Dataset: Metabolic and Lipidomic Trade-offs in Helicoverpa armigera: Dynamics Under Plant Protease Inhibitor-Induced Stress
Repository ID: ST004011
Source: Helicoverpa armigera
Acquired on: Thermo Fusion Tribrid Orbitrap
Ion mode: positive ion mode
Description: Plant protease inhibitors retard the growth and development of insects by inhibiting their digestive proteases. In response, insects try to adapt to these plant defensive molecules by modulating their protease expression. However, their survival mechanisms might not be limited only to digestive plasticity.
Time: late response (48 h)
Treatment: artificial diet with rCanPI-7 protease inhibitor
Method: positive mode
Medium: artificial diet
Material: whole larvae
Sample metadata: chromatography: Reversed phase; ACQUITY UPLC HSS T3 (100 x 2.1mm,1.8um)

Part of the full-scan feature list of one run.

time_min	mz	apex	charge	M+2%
15.64	870.6957	1.0e6	1	-
15.64	888.8386	6.9e5	1	-
15.64	1155.0266	2.5e5	1	-
15.64	1181.0410	2.1e5	1	-
15.64	962.8226	1.9e5	-	-
15.64	968.8636	1.5e5	-	-
15.64	836.8076	1.2e5	1	-
15.64	570.4577	1.2e5	-	-
15.64	1129.0102	1.0e5	-	-
15.64	997.8962	1.0e5	-	-
15.64	976.8919	8.7e4	-	-
15.64	665.4611	8.5e4	-	-
15.68	1010.9120	1.0e6	1	37
15.68	1075.0003	1.6e5	1	-
15.68	1005.8060	1.4e5	-	-
15.68	979.7894	1.3e5	-	-
15.68	1130.0143	1.3e5	-	-
15.68	937.8782	1.1e5	-	-
15.68	233.2143	1.1e5	-	-
15.68	226.7103	9.0e4	-	-
15.71	1089.0155	2.2e5	1	-
15.71	313.2736	1.1e5	-	-
15.74	700.6274	1.4e5	-	-
15.74	975.8355	1.0e5	1	-
15.74	959.8255	9.2e4	-	-
15.74	829.6883	9.1e4	-	-
15.74	1116.0351	8.7e4	-	-
15.77	664.4575	3.1e5	-	-
15.77	1015.8670	7.1e4	-	-
15.80	989.8512	6.9e5	1	-
15.80	914.8537	3.8e5	1	-
15.80	927.7791	1.5e5	-	-
15.80	1070.9439	8.6e4	1	-
15.80	1183.0540	7.3e4	-	-
15.83	1157.0379	1.3e5	1	45
15.83	800.6534	9.2e4	1	-
15.83	900.7520	8.3e4	-	-
15.83	893.7954	7.3e4	-	-
15.86	925.8205	5.9e5	1	-
15.86	977.8511	5.2e5	1	-
15.86	895.8531	3.5e5	-	-
15.86	832.8124	1.9e5	1	-
15.86	953.7943	1.4e5	1	-
15.86	858.8280	1.3e5	1	-
15.86	979.8112	9.6e4	1	-
15.86	1131.0241	7.6e4	1	-
15.89	951.8357	6.5e5	1	-
15.89	998.9116	5.8e5	1	-
15.89	226.9513	1.5e5	-	-
15.89	1003.8666	1.0e5	1	-
15.89	928.7824	9.8e4	-	-
15.92	916.8693	2.3e5	1	-
15.92	890.8533	2.0e5	1	-
15.92	864.8385	8.0e4	-	-
15.98	1038.9444	1.1e5	1	55
15.98	1059.8553	7.2e4	-	-
16.01	1017.8822	2.5e5	1	-
16.04	981.8256	2.1e5	1	-
16.04	1015.9335	2.0e5	1	-
16.04	955.8105	1.9e5	1	31
16.04	1007.8446	1.4e5	1	-
16.04	960.8373	8.2e4	-	-
16.16	1000.9271	9.0e5	1	-
16.16	953.8516	5.7e5	1	23
16.16	923.8841	3.8e5	1	6
16.16	391.2842	1.4e5	1	-
16.16	860.8437	1.3e5	1	23
16.20	663.4540	7.0e5	-	-
16.20	979.8670	5.2e5	1	-
16.20	1026.9430	2.7e5	1	-
16.20	1005.8826	2.3e5	1	-
16.20	384.3472	2.1e5	-	-
16.23	353.2322	1.1e5	1	-
16.26	338.3416	5.5e5	-	-
16.26	918.8841	8.0e4	1	-
16.29	1014.9430	1.5e6	1	-
16.29	993.8820	1.0e6	1	26
16.29	983.8414	2.3e5	1	-
16.29	428.3847	1.3e5	-	-
16.32	1019.8983	3.1e5	1	-
16.32	938.9032	1.5e5	1	-
16.32	1009.8572	1.3e5	1	-
16.35	1040.9589	3.3e5	1	-
16.41	1045.9144	9.2e4	1	-
16.44	862.8591	1.5e6	1	17
16.44	888.8752	7.2e4	1	-
16.47	976.9271	1.0e6	1	24
16.47	1002.9431	5.8e5	1	-
16.47	1028.9589	2.4e5	1	-
16.47	981.8829	2.3e5	1	23
16.47	1007.8983	1.7e5	1	-
16.47	1054.9746	9.8e4	1	-
16.47	478.8437	9.6e4	-	-
16.47	412.8532	8.5e4	-	-
16.62	991.9464	7.2e5	1	9
16.62	996.9018	2.1e5	1	-
16.65	1016.9587	7.1e5	1	-
16.65	1021.9139	2.2e5	1	-
16.65	1047.9298	1.2e5	1	-
16.69	1042.9745	3.4e5	1	-
16.72	485.2898	7.2e5	1	-
16.72	502.3164	5.4e5	1	-
16.72	529.3274	1.6e5	-	-
16.72	1068.9904	1.1e5	1	-
16.72	507.2719	8.6e4	-	-
16.72	593.5983	6.9e4	-	-
16.78	872.7114	4.1e5	1	17
16.78	614.8188	1.1e5	-	-
16.81	890.8907	2.6e5	1	23
16.81	410.8561	1.2e5	-	-
16.81	1056.9904	1.0e5	1	-
16.81	684.8032	8.5e4	-	-
16.84	1004.9590	2.6e5	1	25
16.84	1030.9748	1.6e5	1	-
16.84	1083.0060	8.7e4	1	-
16.84	1009.9144	8.6e4	1	31
16.87	566.5704	7.1e4	-	-
16.96	406.3291	3.3e5	-	-
16.96	565.5669	1.7e5	-	-
16.96	707.4917	1.6e5	1	-
16.96	685.4361	1.5e5	-	-
16.96	413.2662	1.4e5	-	-
16.96	537.5356	1.3e5	-	-
16.99	1044.9903	1.6e5	1	-
16.99	1098.0248	7.4e4	-	-
17.02	879.7420	5.1e5	1	-
17.02	1018.9745	2.4e5	1	23
17.02	877.7261	2.3e5	1	-
17.02	903.7413	2.1e5	-	-
17.02	897.7746	2.0e5	-	-
17.02	906.7612	1.2e5	-	-
17.02	853.7266	8.7e4	1	-
17.05	1072.0091	9.9e4	-	-
17.05	1071.0061	9.2e4	-	-
17.05	686.4395	6.6e4	-	-
17.08	898.7278	9.7e4	-	-
17.08	901.7264	7.9e4	1	-
17.08	1097.0219	7.7e4	-	-
17.17	1085.0210	7.4e4	1	41
17.20	1059.0058	1.2e5	1	38
17.20	546.8312	1.2e5	-	-
17.20	1111.0373	9.4e4	1	29
17.20	407.3323	8.4e4	-	-
17.23	750.7939	1.2e5	-	-
17.36	682.8063	1.3e5	1	-
17.36	752.7908	8.4e4	-	-
17.36	820.7784	7.2e4	-	-
17.42	548.8281	8.5e4	-	-
17.42	616.8157	8.4e4	-	-
17.45	352.8974	1.9e5	-	-
17.48	818.7815	1.1e5	-	-
17.48	886.7680	9.3e4	1	80
17.54	1022.7440	8.1e4	1	-
17.54	956.7538	7.0e4	-	-
17.57	1090.7313	6.8e4	-	-
17.63	954.7564	8.9e4	-	-
17.66	621.3934	1.2e5	2	-
17.66	897.7983	8.7e4	-	-
17.66	1158.7188	6.8e4	-	-
17.70	599.8819	7.8e4	-	-
